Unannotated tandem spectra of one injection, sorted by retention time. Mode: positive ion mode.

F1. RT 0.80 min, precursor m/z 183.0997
183.100[100]; 159.967[86]; 141.958[48]; 113.968[33]; 123.076[28]; 165.087[26]; 143.998[23]; 88.936[20]; 166.051[19]; 135.047[18]; 138.128[18]; 89.940[17]; 149.094[17]; 178.884[17]; 95.081[16]; 97.968[16]; 167.132[15]; 159.994[14]

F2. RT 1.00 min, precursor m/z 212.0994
149.060[100]; 105.033[44]; 150.063[22]; 106.036[8]; 195.127[6]; 123.048[5]; 177.054[5]; 136.075[5]; 169.118[5]; 134.875[4]; 123.116[4]; 125.062[4]; 125.987[4]; 169.049[4]; 109.032[4]

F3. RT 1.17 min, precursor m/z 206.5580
105.033[100]; 188.072[61]; 149.096[48]; 160.988[45]; 190.085[44]; 115.071[43]; 124.100[43]; 187.088[43]; 153.089[41]; 204.997[41]; 189.130[37]; 159.032[34]; 96.029[33]; 144.000[33]; 153.057[32]; 151.006[31]; 122.071[30]; 187.961[30]

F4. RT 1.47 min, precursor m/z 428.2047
114.091[100]; 265.143[31]; 149.082[24]; 109.098[23]; 225.109[22]; 176.972[21]; 109.065[21]; 233.081[21]; 251.134[21]; 105.032[20]; 115.094[19]; 183.130[19]; 149.057[18]; 295.081[18]; 110.973[18]; 218.141[18]; 266.142[18]; 331.214[18]

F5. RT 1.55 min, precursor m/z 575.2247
337.103[100]; 365.136[99]; 261.109[26]; 338.108[26]; 366.138[17]; 339.104[11]; 263.086[11]; 170.879[7]; 212.023[7]; 261.069[7]; 326.273[6]; 125.096[6]; 234.079[6]; 260.966[6]; 261.155[6]; 429.135[6]; 369.133[6]; 262.130[6]

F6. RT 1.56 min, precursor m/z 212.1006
149.059[100]; 105.033[28]; 150.063[13]; 195.100[7]; 107.037[5]; 151.064[5]; 195.127[5]; 135.114[5]; 142.064[4]

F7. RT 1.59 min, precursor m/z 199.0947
181.087[100]; 155.075[62]; 98.973[56]; 159.142[55]; 153.092[54]; 199.095[53]; 127.103[46]; 162.079[46]; 183.100[46]; 87.030[45]; 177.973[45]; 77.088[44]; 95.045[44]; 141.116[44]; 113.960[41]; 122.066[40]; 140.081[40]; 174.975[39]

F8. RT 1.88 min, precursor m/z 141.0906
141.090[100]; 82.026[46]; 97.063[40]; 119.037[30]; 116.972[29]; 95.083[28]; 127.013[27]; 113.058[27]; 123.069[26]; 138.055[24]; 130.031[23]; 97.987[19]; 113.092[19]; 97.967[17]; 130.966[17]; 123.046[13]; 99.062[12]; 99.078[7]

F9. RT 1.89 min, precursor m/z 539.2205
337.105[100]; 338.107[23]; 225.110[22]; 339.104[14]; 123.050[11]; 507.513[11]; 173.082[11]; 283.176[11]; 365.136[10]; 235.093[9]; 199.032[9]; 319.120[9]; 149.079[9]; 185.082[9]; 315.131[9]; 267.117[8]; 320.058[8]; 395.114[8]

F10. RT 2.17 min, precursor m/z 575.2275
337.107[100]; 365.137[59]; 261.111[30]; 233.076[19]; 338.110[17]; 366.134[12]; 262.114[11]; 256.158[11]; 263.125[11]; 419.199[10]; 173.095[10]; 199.108[10]; 283.059[9]; 399.143[9]; 416.120[9]; 235.090[8]; 307.119[8]; 558.103[8]

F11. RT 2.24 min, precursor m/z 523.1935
337.106[100]; 338.107[28]; 209.078[17]; 209.116[10]; 281.142[8]; 267.114[8]; 283.150[8]; 339.144[8]; 353.161[7]; 290.126[7]; 311.069[7]; 185.081[6]; 337.163[6]; 219.107[6]; 391.110[6]; 163.078[6]; 233.085[6]; 210.080[6]

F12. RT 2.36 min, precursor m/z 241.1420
241.140[100]; 181.084[43]; 195.136[38]; 225.144[31]; 111.048[28]; 145.048[28]; 182.094[26]; 105.028[26]; 106.035[26]; 125.099[24]; 105.070[24]; 115.073[23]; 181.119[23]; 127.072[22]; 223.100[22]; 198.968[22]; 165.092[22]; 230.051[22]

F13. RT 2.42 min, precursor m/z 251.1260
251.126[100]; 194.099[9]; 217.146[8]; 241.126[7]; 185.116[7]; 191.067[6]; 141.087[6]; 192.094[6]; 177.106[6]; 246.275[6]; 231.123[6]; 95.084[6]; 208.960[5]; 149.096[5]; 229.084[5]; 215.088[5]; 210.083[5]; 215.170[5]

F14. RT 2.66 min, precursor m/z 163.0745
163.075[100]; 131.050[50]; 105.033[46]; 88.109[25]; 123.045[21]; 122.020[20]; 139.980[20]; 91.053[17]; 141.031[16]; 147.067[14]; 135.112[14]; 81.084[11]; 107.046[4]

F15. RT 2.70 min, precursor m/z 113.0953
113.097[100]; 95.084[89]; 96.087[18]; 86.053[16]; 80.921[10]

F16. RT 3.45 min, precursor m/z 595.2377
151.038[100]; 265.143[44]; 313.094[37]; 314.096[28]; 247.135[17]; 283.152[16]; 337.104[16]; 233.078[16]; 351.173[16]; 169.051[15]; 266.145[14]; 295.086[14]; 480.236[13]; 152.042[13]; 217.122[13]; 117.072[12]; 360.261[12]; 593.313[11]

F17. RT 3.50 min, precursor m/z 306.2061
306.207[100]; 161.139[21]; 288.195[20]; 299.127[18]; 111.076[18]; 268.124[17]; 279.139[17]; 97.062[17]; 135.114[17]; 162.067[16]; 177.053[16]; 270.179[16]; 99.044[16]; 107.046[16]; 297.054[16]; 249.056[16]; 251.199[16]; 297.109[16]

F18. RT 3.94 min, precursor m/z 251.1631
251.161[100]; 236.203[40]; 125.094[35]; 107.050[33]; 232.145[33]; 225.171[33]; 199.105[32]; 157.122[31]; 233.089[31]; 233.158[30]; 230.117[29]; 249.149[29]; 123.078[28]; 113.092[27]; 119.086[27]; 153.086[27]; 173.095[27]; 206.045[27]

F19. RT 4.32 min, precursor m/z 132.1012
132.101[100]; 86.095[67]; 87.100[7]

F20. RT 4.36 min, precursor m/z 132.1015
132.101[100]; 86.095[27]; 113.960[7]; 87.089[6]; 88.017[3]

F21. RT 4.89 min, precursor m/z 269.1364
269.136[100]; 213.087[8]; 133.100[7]; 120.086[7]; 196.134[7]; 267.165[7]; 216.110[6]; 222.023[6]; 250.155[6]; 109.102[6]; 173.131[6]; 211.066[6]; 253.258[6]; 233.203[6]; 158.025[6]; 205.195[6]; 81.067[5]; 253.177[5]

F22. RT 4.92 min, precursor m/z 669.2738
669.276[100]; 609.254[24]; 337.103[19]; 353.224[18]; 549.228[17]; 667.345[15]; 363.214[13]; 129.073[13]; 227.130[12]; 550.244[12]; 357.205[12]; 133.100[11]; 255.138[11]; 666.338[11]; 169.098[10]; 490.222[10]; 610.254[10]; 489.206[9]

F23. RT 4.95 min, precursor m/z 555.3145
555.315[100]; 367.213[17]; 539.359[17]; 395.202[14]; 553.300[11]; 388.237[11]; 552.373[11]; 245.140[11]; 227.129[10]; 210.162[10]; 167.103[10]; 521.333[9]; 535.316[9]; 517.341[9]; 369.260[8]; 485.289[8]; 143.105[8]; 111.081[8]

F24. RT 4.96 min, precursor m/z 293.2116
293.210[100]; 275.199[87]; 276.205[59]; 239.200[38]; 125.094[31]; 149.099[26]; 277.216[25]; 159.116[25]; 123.116[23]; 221.191[23]; 121.102[22]; 257.197[19]; 223.136[18]; 257.163[17]; 251.198[16]; 117.071[16]; 95.088[15]; 287.161[15]

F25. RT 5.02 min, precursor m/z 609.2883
609.287[100]; 245.140[35]; 337.108[26]; 227.129[23]; 607.312[22]; 275.201[18]; 589.364[18]; 259.167[17]; 418.269[17]; 423.203[17]; 607.371[17]; 370.195[17]; 293.170[17]; 297.246[17]; 606.348[17]; 369.221[16]; 573.356[16]; 267.153[16]

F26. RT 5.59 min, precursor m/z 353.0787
353.078[100]; 351.210[42]; 333.243[40]; 311.128[38]; 165.166[37]; 291.226[34]; 149.061[32]; 259.218[32]; 189.166[31]; 293.117[31]; 261.221[31]; 351.246[31]; 331.188[30]; 335.258[30]; 134.092[29]; 277.214[28]; 99.062[27]; 317.177[26]

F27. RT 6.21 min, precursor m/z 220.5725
105.032[100]; 163.075[71]; 160.990[66]; 209.063[52]; 197.012[38]; 218.070[27]; 106.041[21]; 182.971[20]; 200.051[18]; 136.130[16]; 164.079[16]; 212.981[15]; 165.969[15]; 177.077[15]; 210.064[15]; 179.024[15]; 74.970[14]; 180.004[14]

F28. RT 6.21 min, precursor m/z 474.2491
132.102[100]; 163.075[39]; 164.077[14]; 472.328[12]; 86.094[11]; 133.105[10]; 213.124[9]; 343.152[9]; 471.323[9]; 315.190[8]; 425.309[7]; 289.175[7]; 105.035[7]; 109.100[7]; 219.142[7]; 225.189[7]; 113.130[6]; 437.390[6]

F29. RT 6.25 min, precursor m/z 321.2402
321.241[100]; 281.248[14]; 97.099[12]; 263.239[9]; 303.228[8]; 221.230[6]; 277.163[5]; 147.117[5]; 187.814[5]; 221.141[5]; 305.264[5]; 125.096[5]; 192.090[5]; 263.082[5]; 193.119[5]; 299.164[5]; 91.055[5]; 246.237[5]

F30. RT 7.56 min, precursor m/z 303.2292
303.227[100]; 107.072[32]; 136.086[30]; 285.206[29]; 173.102[26]; 205.133[23]; 209.187[23]; 267.158[23]; 269.173[22]; 201.174[22]; 297.204[22]; 190.095[21]; 237.237[21]; 99.046[19]; 246.127[16]; 287.167[15]; 184.931[11]; 170.972[9]

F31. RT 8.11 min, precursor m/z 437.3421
437.343[100]; 419.373[14]; 133.085[5]; 173.132[5]; 420.376[5]; 263.180[4]; 435.320[4]; 159.115[4]; 177.109[3]; 207.182[3]; 281.189[3]; 157.099[3]; 213.126[3]; 421.345[3]; 239.176[3]; 185.170[3]; 203.179[3]; 123.081[2]

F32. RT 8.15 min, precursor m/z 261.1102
261.111[100]; 93.046[21]; 227.120[18]; 227.165[18]; 218.136[16]; 255.265[16]; 191.180[15]; 209.154[14]; 149.094[14]; 244.120[12]; 184.089[11]; 222.097[11]; 224.057[11]; 246.961[11]; 173.118[6]; 162.816[5]; 247.114[4]; 226.761[2]

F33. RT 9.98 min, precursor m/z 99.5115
97.008[100]; 87.003[90]; 88.004[79]; 98.006[55]; 96.010[38]; 89.001[29]; 77.999[22]; 74.939[12]; 87.946[10]; 88.022[10]; 95.006[9]; 84.001[9]; 79.002[9]; 78.012[9]; 91.064[8]; 79.013[8]; 90.018[8]

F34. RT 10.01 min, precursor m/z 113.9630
113.964[100]; 90.948[12]; 102.012[6]; 111.015[6]; 99.010[5]; 109.955[3]; 91.943[3]; 100.946[2]

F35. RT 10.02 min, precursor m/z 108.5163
87.003[100]; 96.010[24]; 77.996[21]; 86.006[21]; 98.013[17]; 99.008[12]; 77.001[10]; 95.010[8]; 82.994[7]; 105.016[6]; 89.935[6]; 90.945[6]; 96.048[6]; 91.914[5]; 97.939[4]; 79.895[4]

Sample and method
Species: Homo sapiens
Acquired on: maXis
Preparation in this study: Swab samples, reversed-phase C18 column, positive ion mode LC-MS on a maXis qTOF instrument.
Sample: method: C18 column, positive mode, maXis; material: skin swab, chest
Project: Surferbiome Morocco
Keywords: surferbiome, americangut
